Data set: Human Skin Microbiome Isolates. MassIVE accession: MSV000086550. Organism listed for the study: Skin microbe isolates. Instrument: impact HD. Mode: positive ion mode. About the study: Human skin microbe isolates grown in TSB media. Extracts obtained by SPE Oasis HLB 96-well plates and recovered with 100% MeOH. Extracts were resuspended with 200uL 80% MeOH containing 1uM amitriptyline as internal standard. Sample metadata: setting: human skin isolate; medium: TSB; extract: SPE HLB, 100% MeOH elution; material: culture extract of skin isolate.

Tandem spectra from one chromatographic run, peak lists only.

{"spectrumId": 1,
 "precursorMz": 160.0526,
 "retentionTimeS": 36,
 "mz": [160.0518, 158.0377, 143.0487, 142.0413, 133.0276, 132.0547, 131.0447, 130.9757, 130.0390, 118.0361, 117.0291, 115.0266, 112.9635, 111.9986, 98.9902, 92.9889, 83.9821],
 "relInt": [357, 60, 295, 84, 40, 260, 134, 55, 999, 59, 160, 176, 47, 56, 53, 233, 75]}

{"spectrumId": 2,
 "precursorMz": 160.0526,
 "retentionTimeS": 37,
 "mz": [160.0524, 148.9867, 144.0495, 143.0482, 142.0404, 132.0552, 131.0429, 130.9746, 130.0387, 117.0293, 115.0267, 103.0225, 92.9898, 83.9828, 82.9470],
 "relInt": [355, 41, 41, 221, 87, 190, 109, 107, 999, 177, 138, 42, 190, 162, 61]}

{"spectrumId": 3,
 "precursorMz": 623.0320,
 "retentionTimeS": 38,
 "mz": [623.0317, 558.0157, 541.0062, 540.0038, 477.9854, 475.9897, 457.9784, 455.9828, 415.9658, 413.9713, 395.9599, 393.9633, 353.9442, 351.9515, 331.9434, 289.9306, 269.9220],
 "relInt": [866, 312, 96, 999, 377, 211, 66, 197, 126, 129, 46, 236, 46, 79, 101, 55, 45]}

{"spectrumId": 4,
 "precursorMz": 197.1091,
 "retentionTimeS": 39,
 "mz": [197.1088, 169.1110, 154.0493, 153.0430, 148.9882, 141.1134, 127.0603, 126.0528, 126.0148, 124.0853, 120.0508, 112.0004, 110.0417, 100.0463, 98.0291, 72.0466, 71.0338, 70.0307],
 "relInt": [455, 507, 999, 178, 41, 167, 74, 41, 49, 543, 46, 77, 49, 53, 301, 120, 83, 352]}

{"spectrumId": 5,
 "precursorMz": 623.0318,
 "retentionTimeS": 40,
 "mz": [623.0316, 558.0146, 541.0062, 540.0037, 477.9852, 475.9899, 457.9805, 455.9827, 415.9669, 413.9700, 395.9587, 393.9643, 353.9458, 351.9499, 331.9435, 291.9253, 289.9307, 274.9192],
 "relInt": [897, 320, 96, 999, 367, 222, 59, 202, 120, 169, 48, 207, 43, 75, 106, 47, 73, 41]}

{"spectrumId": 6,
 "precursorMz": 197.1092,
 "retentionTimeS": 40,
 "mz": [197.1100, 195.0935, 180.0835, 169.1122, 155.0543, 154.0504, 153.0423, 148.9907, 141.1127, 137.0443, 136.0758, 127.0605, 126.0540, 125.0874, 124.0849, 112.0838, 111.9989, 100.0468, 98.0297, 86.0634, 70.0303],
 "relInt": [475, 48, 74, 246, 71, 999, 72, 42, 115, 44, 40, 40, 90, 81, 525, 49, 65, 49, 314, 46, 358]}

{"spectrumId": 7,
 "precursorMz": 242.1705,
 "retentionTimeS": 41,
 "mz": [242.1715, 226.1455, 225.1425, 198.1459, 197.1469, 175.1033, 170.0822, 169.0748, 159.0697, 155.0565, 154.0513, 152.1189, 141.0776, 130.9764, 129.0751, 120.0521, 116.9343, 114.0124, 113.0787, 113.0053, 112.0462, 111.9999, 96.0516, 95.0201, 86.0638, 85.0069, 84.0484, 70.0297],
 "relInt": [51, 62, 999, 113, 520, 52, 242, 132, 51, 63, 81, 399, 831, 66, 77, 92, 47, 87, 475, 215, 293, 59, 161, 78, 323, 54, 319, 117]}

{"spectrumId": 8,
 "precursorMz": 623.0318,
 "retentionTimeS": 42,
 "mz": [623.0313, 558.0143, 541.0067, 540.0042, 477.9852, 475.9890, 457.9784, 455.9827, 415.9663, 413.9708, 395.9586, 393.9644, 373.9565, 353.9460, 351.9512, 331.9433, 329.9482, 290.9134, 289.9289, 287.9346, 269.9229],
 "relInt": [954, 320, 92, 999, 352, 207, 70, 207, 150, 117, 41, 211, 45, 44, 90, 101, 40, 44, 55, 46, 41]}

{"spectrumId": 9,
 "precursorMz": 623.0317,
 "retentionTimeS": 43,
 "mz": [623.0309, 558.0143, 541.0054, 540.0032, 477.9850, 475.9881, 457.9793, 455.9818, 415.9653, 413.9703, 395.9622, 393.9628, 353.9451, 352.9358, 351.9502, 333.9383, 331.9443, 329.9500, 291.9257, 290.9141, 289.9306, 269.9229],
 "relInt": [904, 330, 106, 999, 389, 221, 67, 198, 119, 150, 46, 218, 58, 40, 83, 46, 87, 45, 41, 41, 59, 42]}

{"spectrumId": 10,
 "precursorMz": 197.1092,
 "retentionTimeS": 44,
 "mz": [197.1084, 195.0924, 169.1110, 155.0548, 154.0502, 153.0419, 141.1125, 137.0452, 130.9763, 126.0537, 125.0863, 124.9913, 124.0842, 120.0527, 111.9991, 103.0229, 100.0458, 98.0297, 72.0464, 70.0302],
 "relInt": [653, 59, 231, 86, 999, 106, 166, 56, 44, 106, 80, 53, 368, 157, 72, 72, 144, 442, 159, 574]}

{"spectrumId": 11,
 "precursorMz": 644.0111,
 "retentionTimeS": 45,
 "mz": [644.0125],
 "relInt": [999]}

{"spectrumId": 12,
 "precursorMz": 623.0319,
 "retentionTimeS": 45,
 "mz": [623.0319, 558.0154, 541.0046, 540.0034, 477.9847, 475.9893, 457.9782, 455.9826, 415.9667, 413.9706, 393.9639, 373.9558, 353.9471, 351.9501, 333.9395, 331.9432, 329.9488, 289.9301, 269.9239],
 "relInt": [860, 306, 103, 999, 377, 219, 69, 186, 143, 139, 228, 42, 46, 89, 41, 109, 41, 65, 44]}

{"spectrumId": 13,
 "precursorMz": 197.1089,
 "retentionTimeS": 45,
 "mz": [197.1091, 169.1120, 155.0622, 154.0492, 153.0423, 141.1126, 137.0445, 136.0762, 126.0519, 124.0852, 120.0530, 104.0282, 103.0241, 100.0434, 98.0290, 72.0458, 70.0302],
 "relInt": [337, 299, 42, 999, 130, 236, 109, 40, 59, 446, 81, 41, 98, 66, 522, 98, 601]}

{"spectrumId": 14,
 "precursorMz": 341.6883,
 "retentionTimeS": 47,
 "mz": [297.1780, 286.1635, 283.1306, 275.1565, 254.1357, 250.1012, 226.1021, 211.1273, 208.0900, 204.1152, 189.0640, 187.0867, 186.1025, 183.1317, 171.0480, 169.1121, 169.0742, 155.0583, 147.0890, 143.0929, 141.0771, 130.0615, 129.0756, 128.0634, 127.0600, 86.0622, 84.0484, 70.0297],
 "relInt": [50, 66, 93, 74, 94, 178, 49, 51, 73, 339, 59, 50, 55, 55, 55, 147, 114, 938, 61, 45, 79, 106, 282, 62, 999, 47, 75, 211]}

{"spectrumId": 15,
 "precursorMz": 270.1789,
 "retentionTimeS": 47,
 "mz": [270.1769, 253.1497, 212.1295, 211.1261, 194.9992, 184.1317, 183.1284, 176.9843, 166.9999, 166.0999, 148.9880, 141.0783, 138.1031, 134.9705, 130.9752, 112.9626, 110.0310, 99.0341, 98.9451, 98.0293, 86.0645, 70.0291],
 "relInt": [206, 71, 72, 869, 145, 140, 586, 295, 195, 125, 653, 82, 96, 46, 999, 145, 44, 40, 48, 202, 58, 62]}

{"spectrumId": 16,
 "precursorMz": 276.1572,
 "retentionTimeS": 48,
 "mz": [276.1553, 260.1311, 259.1303, 231.1310, 218.0903, 214.1062, 203.0612, 191.0653, 186.1082, 176.0674, 175.0645, 168.0663, 167.0589, 158.0400, 157.0548, 147.0677, 146.0366, 136.0498, 130.0392, 129.0751, 121.0533, 120.0536, 113.0061, 112.0459, 103.0255, 91.0229, 84.0488, 70.0308],
 "relInt": [112, 66, 639, 338, 76, 99, 160, 101, 535, 79, 759, 56, 66, 65, 90, 145, 68, 59, 271, 107, 83, 999, 259, 178, 84, 783, 225, 79]}

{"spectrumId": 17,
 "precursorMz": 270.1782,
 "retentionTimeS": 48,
 "mz": [270.1762, 253.1503, 212.1284, 211.1256, 210.1418, 194.9974, 184.1299, 183.1282, 176.9859, 169.0777, 166.9993, 166.0999, 149.9920, 148.9881, 141.0774, 138.1011, 131.9805, 130.9756, 125.0450, 116.9597, 113.0784, 112.9613, 112.0581, 98.9464, 98.0298],
 "relInt": [248, 67, 101, 916, 41, 158, 52, 749, 309, 43, 341, 197, 64, 732, 143, 163, 42, 999, 50, 44, 73, 180, 54, 67, 285]}

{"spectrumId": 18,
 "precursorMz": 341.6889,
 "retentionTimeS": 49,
 "mz": [283.1290, 275.1560, 255.1322, 250.1065, 244.1115, 240.1537, 226.1078, 208.0909, 204.1164, 198.1072, 186.1012, 183.1243, 177.0826, 171.0462, 169.0764, 167.0588, 155.0582, 147.0876, 141.0784, 136.0469, 130.9749, 130.0816, 129.0751, 128.0632, 127.0595, 115.0590, 110.0419, 70.0296],
 "relInt": [81, 75, 89, 73, 59, 56, 55, 84, 242, 117, 86, 91, 67, 74, 103, 65, 906, 62, 166, 90, 116, 68, 271, 78, 999, 68, 133, 308]}

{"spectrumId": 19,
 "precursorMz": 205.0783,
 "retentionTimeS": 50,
 "mz": [188.0501, 170.0378, 159.0689, 147.0387, 146.0358, 144.0555, 143.0480, 142.0399, 132.0543, 130.0381, 119.0402, 118.0372, 117.0298, 115.0258, 91.0218],
 "relInt": [140, 181, 146, 41, 922, 412, 363, 226, 340, 173, 56, 999, 146, 186, 58]}

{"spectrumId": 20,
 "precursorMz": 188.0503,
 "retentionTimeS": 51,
 "mz": [170.0390, 155.0378, 146.0352, 144.0547, 143.0475, 142.0412, 140.0225, 130.0407, 127.0279, 119.0399, 118.0377, 117.0289, 116.0339, 115.0257, 111.9992, 110.0428, 106.0000, 103.0239, 102.9166, 92.9881, 91.0231, 84.9274],
 "relInt": [86, 50, 382, 182, 999, 329, 40, 68, 49, 117, 939, 341, 43, 491, 107, 53, 47, 56, 48, 49, 283, 64]}

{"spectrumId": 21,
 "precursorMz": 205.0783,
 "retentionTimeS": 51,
 "mz": [188.0494, 170.0387, 159.0680, 146.0357, 144.0559, 143.0482, 142.0401, 132.0547, 130.0387, 119.0414, 118.0373, 117.0311, 115.0265, 91.0223],
 "relInt": [163, 155, 128, 926, 418, 402, 169, 302, 161, 67, 999, 155, 155, 102]}

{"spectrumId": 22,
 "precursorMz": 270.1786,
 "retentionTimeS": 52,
 "mz": [270.1790, 253.1501, 212.1286, 211.1258, 194.9981, 184.1319, 183.1283, 176.9852, 167.0008, 166.1012, 155.0570, 148.9879, 141.0777, 138.1030, 130.9753, 113.0790, 112.9614, 110.0321, 98.9454, 98.0302, 86.0648],
 "relInt": [171, 74, 118, 999, 68, 97, 707, 226, 216, 160, 41, 546, 121, 133, 814, 83, 56, 60, 81, 223, 74]}

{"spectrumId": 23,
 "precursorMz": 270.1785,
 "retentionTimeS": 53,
 "mz": [270.1785, 253.1508, 212.1293, 211.1257, 194.9990, 184.1297, 183.1287, 176.9857, 167.0004, 166.0991, 148.9883, 141.0765, 138.1013, 130.9754, 113.0798, 112.9630, 98.9450, 98.0293, 86.0637],
 "relInt": [197, 52, 95, 999, 97, 51, 651, 132, 219, 141, 391, 123, 91, 462, 60, 59, 46, 189, 44]}

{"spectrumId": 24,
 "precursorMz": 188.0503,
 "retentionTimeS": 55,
 "mz": [170.0382, 146.0359, 144.0529, 143.0482, 142.0397, 139.0214, 130.9756, 128.0214, 119.0394, 118.0379, 117.0322, 116.0319, 115.0251, 103.0238, 93.9863, 92.9895, 91.0228, 72.9031],
 "relInt": [116, 289, 132, 834, 189, 58, 62, 63, 56, 999, 237, 70, 292, 48, 46, 42, 205, 44]}

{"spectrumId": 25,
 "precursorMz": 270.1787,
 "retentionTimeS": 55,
 "mz": [270.1784, 253.1496, 212.1282, 211.1258, 194.9998, 184.1315, 183.1280, 176.9850, 167.0007, 166.0998, 148.9880, 141.0764, 138.1021, 134.9686, 130.9751, 113.0786, 112.9624, 98.0293, 86.0652, 85.0076],
 "relInt": [175, 41, 99, 999, 52, 60, 738, 167, 149, 152, 303, 110, 121, 47, 473, 68, 51, 250, 44, 40]}

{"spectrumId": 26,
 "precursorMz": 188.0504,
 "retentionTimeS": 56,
 "mz": [170.0387, 146.0349, 145.0567, 144.0560, 143.0484, 142.0401, 140.0255, 139.0198, 121.0060, 118.0366, 117.0338, 116.0277, 115.0259, 111.9997, 91.0232],
 "relInt": [44, 241, 51, 153, 610, 315, 47, 63, 54, 999, 129, 73, 486, 189, 148]}

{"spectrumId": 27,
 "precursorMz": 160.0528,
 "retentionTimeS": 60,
 "mz": [160.0521, 158.0397, 143.0475, 142.0393, 132.0566, 130.9745, 130.0391, 121.0052, 117.0303, 115.0260, 112.9635, 112.0003, 103.0242, 98.9877, 92.9887, 86.9447, 83.9819, 82.9471, 74.9752, 72.8999, 65.9684],
 "relInt": [318, 49, 260, 46, 193, 64, 999, 82, 95, 146, 102, 157, 69, 86, 704, 44, 170, 93, 76, 50, 64]}

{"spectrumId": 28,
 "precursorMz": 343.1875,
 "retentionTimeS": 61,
 "mz": [212.1281, 183.1265, 176.9856, 172.0840, 156.0607, 155.0578, 130.9760, 128.0625, 127.0601, 86.0276, 84.0472, 70.0305],
 "relInt": [53, 67, 61, 54, 63, 866, 89, 99, 999, 53, 104, 256]}

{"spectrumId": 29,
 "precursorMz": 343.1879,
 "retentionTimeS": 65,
 "mz": [286.1607, 285.1258, 284.1241, 251.0182, 211.1236, 183.1251, 166.9980, 155.0584, 148.9851, 130.9770, 130.0369, 129.0764, 128.0620, 127.0598, 70.0300],
 "relInt": [48, 51, 60, 46, 59, 85, 58, 594, 100, 93, 82, 53, 120, 999, 215]}

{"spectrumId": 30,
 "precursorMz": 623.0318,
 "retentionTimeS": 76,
 "mz": [623.0321, 558.0160, 541.0060, 540.0035, 478.9807, 477.9850, 475.9891, 457.9797, 455.9819, 415.9661, 413.9690, 395.9589, 393.9626, 373.9560, 353.9460, 351.9514, 331.9430, 290.9148, 289.9301, 269.9219],
 "relInt": [958, 313, 115, 999, 52, 385, 219, 68, 196, 139, 139, 42, 191, 46, 49, 82, 112, 55, 62, 50]}

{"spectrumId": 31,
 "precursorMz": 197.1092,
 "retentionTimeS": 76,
 "mz": [197.1093, 195.0931, 169.1110, 159.0652, 155.0525, 154.0503, 153.1169, 153.0426, 149.0845, 141.1127, 130.9771, 124.0854, 100.0459, 98.0302, 92.9891, 84.0461, 72.0475, 70.0297],
 "relInt": [466, 51, 182, 46, 51, 999, 52, 219, 42, 106, 73, 494, 100, 237, 58, 40, 79, 537]}

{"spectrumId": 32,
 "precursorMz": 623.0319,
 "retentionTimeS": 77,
 "mz": [623.0320, 558.0153, 541.0067, 540.0039, 477.9845, 475.9893, 457.9792, 455.9823, 415.9662, 413.9705, 393.9630, 351.9516, 331.9438, 289.9308, 269.9230],
 "relInt": [831, 334, 100, 999, 373, 232, 66, 197, 121, 149, 204, 74, 93, 55, 42]}

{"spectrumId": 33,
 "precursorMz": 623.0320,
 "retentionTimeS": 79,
 "mz": [623.0317, 558.0151, 541.0063, 540.0040, 477.9842, 475.9894, 457.9780, 455.9828, 415.9662, 413.9712, 393.9636, 353.9467, 351.9513, 331.9436, 329.9498, 311.9357, 291.9253, 289.9303, 269.9239],
 "relInt": [950, 341, 82, 999, 395, 206, 50, 196, 136, 155, 239, 43, 60, 119, 43, 48, 45, 71, 42]}

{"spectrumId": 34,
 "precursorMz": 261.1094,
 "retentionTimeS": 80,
 "mz": [261.1070, 233.1073, 223.0297, 211.1240, 197.1108, 188.0865, 175.0973, 175.0652, 167.0007, 166.9541, 155.0574, 154.0505, 148.9874, 147.0193, 137.0561, 136.0509, 130.9755, 129.0754, 120.0542, 119.0217, 113.0426, 112.9623, 111.9997, 110.0317, 107.0201, 98.9470, 91.0219, 70.0291],
 "relInt": [169, 77, 76, 92, 57, 161, 72, 53, 176, 48, 298, 559, 442, 85, 112, 600, 700, 87, 112, 151, 179, 90, 85, 54, 999, 58, 212, 56]}

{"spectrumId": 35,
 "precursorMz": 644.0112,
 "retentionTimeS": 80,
 "mz": [644.0110, 641.3361, 155.0567, 148.9866],
 "relInt": [999, 52, 56, 70]}

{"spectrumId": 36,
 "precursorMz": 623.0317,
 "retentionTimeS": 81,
 "mz": [623.0316, 558.0150, 541.0059, 540.0040, 477.9853, 475.9897, 457.9782, 455.9828, 415.9653, 413.9697, 395.9612, 393.9640, 373.9562, 351.9510, 333.9399, 331.9445, 291.9264, 290.9155, 289.9323, 269.9236],
 "relInt": [865, 307, 103, 999, 373, 230, 63, 218, 151, 149, 43, 211, 48, 71, 44, 113, 45, 46, 61, 44]}

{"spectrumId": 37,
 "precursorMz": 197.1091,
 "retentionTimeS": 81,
 "mz": [197.1084, 180.0795, 169.1108, 154.0501, 153.0417, 141.1128, 137.0443, 127.0598, 124.0854, 111.9986, 100.0455, 98.0285, 72.0461, 70.0299, 68.0140],
 "relInt": [345, 57, 256, 999, 158, 109, 62, 49, 329, 72, 122, 149, 162, 208, 41]}

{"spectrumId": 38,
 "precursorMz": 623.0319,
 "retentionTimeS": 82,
 "mz": [623.0317, 558.0150, 541.0046, 540.0032, 477.9849, 475.9889, 457.9788, 455.9825, 415.9645, 413.9713, 393.9629, 373.9567, 353.9465, 351.9495, 333.9377, 331.9431, 329.9470, 289.9318, 287.9330],
 "relInt": [907, 312, 104, 999, 394, 211, 47, 206, 152, 117, 217, 40, 49, 77, 45, 116, 42, 58, 42]}

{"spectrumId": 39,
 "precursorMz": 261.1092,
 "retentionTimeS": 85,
 "mz": [261.1086, 233.1109, 197.1085, 188.0892, 170.0470, 166.9990, 157.0527, 155.0582, 154.0499, 153.0443, 152.0840, 148.9879, 147.0197, 137.0526, 136.0504, 130.9751, 120.0532, 119.0211, 113.0416, 112.9622, 108.0221, 107.0197, 96.0148, 92.9878, 91.0235, 84.0480, 78.0112, 70.0312],
 "relInt": [148, 54, 80, 46, 98, 177, 45, 280, 396, 43, 42, 270, 42, 93, 759, 337, 136, 186, 161, 65, 79, 999, 55, 57, 97, 54, 43, 204]}

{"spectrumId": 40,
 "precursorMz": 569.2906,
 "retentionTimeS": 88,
 "mz": [569.2911, 512.2636, 438.2273, 333.0460, 326.1779, 325.1775, 303.1248, 302.1236, 268.1537, 250.1395, 246.1024, 245.0973, 240.1541, 183.1284, 171.0551, 156.0585, 155.0586, 143.0559, 132.0399, 127.0599],
 "relInt": [223, 49, 44, 47, 56, 98, 69, 328, 61, 85, 120, 999, 71, 63, 277, 55, 328, 238, 248, 254]}

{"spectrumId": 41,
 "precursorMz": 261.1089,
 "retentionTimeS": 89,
 "mz": [261.1088, 233.1145, 188.0877, 170.0747, 170.0467, 167.0004, 155.0576, 154.0499, 148.9871, 147.0199, 137.0527, 136.0499, 130.9755, 120.0539, 119.0208, 113.0425, 110.0433, 107.0197, 98.0295, 91.0221, 70.0297],
 "relInt": [85, 46, 99, 44, 90, 65, 269, 352, 109, 47, 90, 978, 159, 157, 170, 127, 46, 999, 197, 100, 157]}

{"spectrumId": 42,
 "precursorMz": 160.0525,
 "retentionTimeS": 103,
 "mz": [160.0526, 148.9894, 143.0492, 132.0548, 131.0434, 130.9745, 130.0392, 121.0064, 117.0314, 115.0257, 112.9620, 112.0006, 94.9857, 92.9887, 83.9829, 82.9470],
 "relInt": [455, 54, 270, 192, 106, 113, 999, 57, 209, 202, 87, 90, 53, 658, 284, 148]}

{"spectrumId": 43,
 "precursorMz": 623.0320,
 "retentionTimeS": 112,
 "mz": [623.0318, 558.0145, 541.0043, 540.0042, 477.9847, 475.9892, 457.9799, 455.9820, 415.9663, 413.9709, 395.9598, 393.9629, 353.9453, 351.9514, 333.9413, 331.9439, 290.9149, 289.9321, 125.9644],
 "relInt": [889, 325, 95, 999, 401, 207, 66, 202, 138, 142, 44, 233, 55, 85, 43, 121, 43, 60, 45]}

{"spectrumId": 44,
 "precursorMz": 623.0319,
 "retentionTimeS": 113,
 "mz": [623.0309, 558.0146, 541.0049, 540.0037, 477.9855, 475.9904, 457.9775, 455.9823, 415.9654, 413.9688, 393.9627, 373.9564, 351.9505, 331.9434, 291.9271, 289.9294, 269.9226],
 "relInt": [823, 297, 86, 999, 338, 215, 56, 179, 130, 137, 226, 48, 76, 113, 41, 58, 41]}

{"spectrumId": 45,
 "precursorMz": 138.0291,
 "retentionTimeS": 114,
 "mz": [120.0163, 111.9996, 110.0334, 93.0201, 92.0181, 65.0032],
 "relInt": [523, 42, 44, 50, 999, 250]}

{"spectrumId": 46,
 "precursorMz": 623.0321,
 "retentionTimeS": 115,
 "mz": [623.0313, 558.0140, 541.0060, 540.0040, 477.9850, 475.9895, 457.9783, 455.9834, 415.9678, 413.9699, 395.9584, 393.9636, 373.9562, 353.9472, 351.9516, 331.9425, 329.9464, 290.9149, 289.9300, 125.9643],
 "relInt": [873, 321, 95, 999, 353, 215, 54, 189, 131, 123, 43, 221, 46, 50, 82, 105, 51, 44, 61, 40]}

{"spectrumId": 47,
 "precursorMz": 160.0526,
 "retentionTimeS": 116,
 "mz": [160.0529, 148.9881, 143.0491, 142.0385, 132.0551, 131.0427, 130.9753, 130.0384, 121.0070, 117.0272, 115.0251, 112.0002, 105.0430, 92.9887, 86.9426, 83.9829, 82.9490],
 "relInt": [199, 65, 202, 47, 200, 55, 59, 999, 54, 44, 143, 42, 54, 425, 42, 161, 61]}

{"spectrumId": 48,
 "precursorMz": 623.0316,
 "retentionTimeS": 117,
 "mz": [623.0312, 558.0141, 541.0068, 540.0037, 477.9850, 475.9892, 457.9778, 455.9819, 415.9654, 413.9705, 395.9568, 393.9637, 353.9458, 351.9518, 331.9431, 289.9303],
 "relInt": [919, 314, 92, 999, 380, 201, 63, 196, 112, 133, 43, 219, 43, 81, 104, 65]}

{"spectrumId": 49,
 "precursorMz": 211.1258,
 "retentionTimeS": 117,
 "mz": [211.1256, 183.1280, 166.1059, 155.1302, 154.0494, 153.0415, 146.9491, 138.1019, 136.0715, 134.9980, 130.9772, 127.0621, 122.9960, 121.0053, 116.9844, 115.0654, 114.0629, 112.0004, 104.9836, 101.9973, 98.9721, 98.0296, 92.9893, 86.0639, 83.9824, 82.0347, 72.0097, 70.0296],
 "relInt": [999, 479, 133, 237, 660, 208, 77, 755, 68, 219, 161, 68, 265, 72, 99, 71, 338, 99, 118, 59, 75, 389, 154, 295, 61, 66, 102, 700]}

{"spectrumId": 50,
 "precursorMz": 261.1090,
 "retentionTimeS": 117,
 "mz": [211.1265, 188.0519, 166.9992, 154.0517, 148.9890, 137.0526, 136.0504, 132.0565, 130.9750, 120.0528, 120.0230, 119.0213, 112.9623, 107.0199, 98.9460, 98.0287, 92.9885, 91.0222, 86.0646, 84.0505, 83.9818],
 "relInt": [54, 53, 156, 89, 423, 51, 158, 53, 999, 157, 56, 55, 144, 195, 75, 70, 74, 55, 61, 72, 66]}

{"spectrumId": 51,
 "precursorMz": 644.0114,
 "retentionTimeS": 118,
 "mz": [644.0114, 622.0282, 468.1537],
 "relInt": [999, 62, 31]}
